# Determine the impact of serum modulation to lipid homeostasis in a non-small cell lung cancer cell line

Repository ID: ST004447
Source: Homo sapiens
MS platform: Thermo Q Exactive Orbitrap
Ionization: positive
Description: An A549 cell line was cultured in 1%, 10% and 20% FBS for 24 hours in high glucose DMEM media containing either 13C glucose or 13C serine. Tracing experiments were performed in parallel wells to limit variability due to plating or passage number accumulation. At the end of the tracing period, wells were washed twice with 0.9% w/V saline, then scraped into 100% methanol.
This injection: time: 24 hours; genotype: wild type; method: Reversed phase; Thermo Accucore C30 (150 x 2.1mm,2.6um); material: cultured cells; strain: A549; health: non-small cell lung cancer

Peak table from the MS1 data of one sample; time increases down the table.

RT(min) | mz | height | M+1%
16.15 | 854.568 | 2.8e5 | 40
16.15 | 283.069 | 2.5e5 | -
16.16 | 705.516 | 1.5e5 | -
16.17 | 712.526 | 3.2e5 | -
16.17 | 715.536 | 1.8e5 | 33
16.18 | 668.465 | 1.6e5 | -
16.18 | 492.440 | 1.2e5 | -
16.19 | 485.339 | 1.1e5 | 44
16.21 | 596.560 | 1.2e5 | 41
16.22 | 781.547 | 7.3e5 | -
16.22 | 340.356 | 2.9e5 | 24
16.22 | 793.585 | 1.3e5 | -
16.24 | 878.568 | 2.1e5 | 56
16.24 | 756.553 | 1.2e5 | -
16.25 | 838.558 | 9.4e5 | 51
16.25 | 844.578 | 5.8e5 | 39
16.25 | 787.567 | 2.9e5 | 78
16.25 | 783.551 | 2.4e5 | 53
16.25 | 791.579 | 2.4e5 | 41
16.25 | 841.567 | 1.8e5 | -
16.25 | 729.524 | 1.7e5 | -
16.25 | 339.289 | 1.3e5 | -
16.25 | 385.273 | 1.1e5 | -
16.26 | 697.524 | 8.5e5 | 37
16.26 | 685.576 | 8.4e5 | 32
16.26 | 681.562 | 8.2e5 | 39
16.26 | 774.280 | 8.1e5 | 34
16.26 | 796.261 | 3.6e5 | 31
16.26 | 798.277 | 2.7e5 | 34
16.27 | 776.296 | 5.5e5 | 33
16.27 | 679.556 | 4.7e5 | 47
16.27 | 758.285 | 3.1e5 | 33
16.27 | 689.589 | 2.4e5 | -
16.27 | 843.513 | 2.3e5 | 49
16.30 | 731.531 | 4.7e5 | 37
16.30 | 728.521 | 4.0e5 | -
16.30 | 789.574 | 3.5e5 | -
16.30 | 782.550 | 3.3e5 | -
16.30 | 786.563 | 1.4e5 | -
16.31 | 778.537 | 5.3e5 | 44
16.31 | 785.560 | 1.7e5 | -
16.34 | 1373.824 | 2.9e5 | 79
16.34 | 709.517 | 1.1e5 | -
16.35 | 697.569 | 9.4e5 | 45
16.35 | 700.487 | 2.0e5 | 46
16.35 | 521.380 | 1.4e5 | 33
16.35 | 1378.779 | 1.2e5 | 101
16.35 | 703.497 | 1.1e5 | 64
16.36 | 701.582 | 4.1e5 | 28
16.36 | 516.425 | 3.5e5 | 32
16.36 | 713.529 | 1.3e5 | 64
16.36 | 711.524 | 1.2e5 | -
16.37 | 738.484 | 1.3e5 | -
16.37 | 708.513 | 1.2e5 | -
16.40 | 744.259 | 2.3e5 | -
16.40 | 813.582 | 1.7e5 | -
16.41 | 817.595 | 2.7e5 | -
16.41 | 829.544 | 1.3e5 | -
16.42 | 815.589 | 2.7e5 | -
16.43 | 719.531 | 1.5e5 | -
16.43 | 745.260 | 1.4e5 | -
16.44 | 714.600 | 3.3e5 | -
16.46 | 732.596 | 8.3e5 | 43
16.46 | 705.571 | 7.1e5 | 52
16.46 | 766.536 | 2.4e5 | 45
16.46 | 729.559 | 1.4e5 | 49
16.46 | 733.573 | 1.4e5 | 47
16.46 | 781.498 | 1.1e5 | 56
16.47 | 417.227 | 7.3e5 | 39
16.47 | 225.042 | 2.6e5 | -
16.47 | 731.566 | 1.7e5 | -
16.47 | 876.551 | 1.2e5 | -
16.47 | 741.552 | 1.2e5 | -
16.48 | 721.578 | 1.1e6 | -
16.48 | 723.584 | 8.4e5 | -
16.48 | 727.598 | 5.2e5 | 40
16.48 | 857.578 | 5.1e5 | 51
16.48 | 735.532 | 2.4e5 | 68
16.48 | 739.546 | 1.8e5 | -
16.48 | 731.611 | 1.5e5 | -
16.48 | 769.546 | 1.4e5 | 51
16.48 | 733.526 | 1.3e5 | -
16.50 | 725.591 | 7.3e5 | -
16.51 | 729.512 | 3.5e5 | 47
16.51 | 734.529 | 1.4e5 | -
16.56 | 694.537 | 6.7e5 | 39
16.57 | 883.593 | 1.7e5 | -
16.58 | 729.542 | 5.8e5 | -
16.58 | 553.389 | 5.7e5 | 31
16.58 | 540.503 | 3.4e5 | 43
16.58 | 769.587 | 1.9e5 | 34
16.58 | 650.511 | 1.8e5 | 46
16.58 | 734.498 | 1.5e5 | -
16.58 | 642.628 | 1.2e5 | -
16.59 | 760.199 | 6.9e5 | 69
16.59 | 763.567 | 5.3e5 | 64
16.59 | 880.583 | 4.5e5 | 63
16.59 | 761.561 | 3.4e5 | -
16.59 | 634.479 | 1.8e5 | 46
16.59 | 653.521 | 1.8e5 | 44
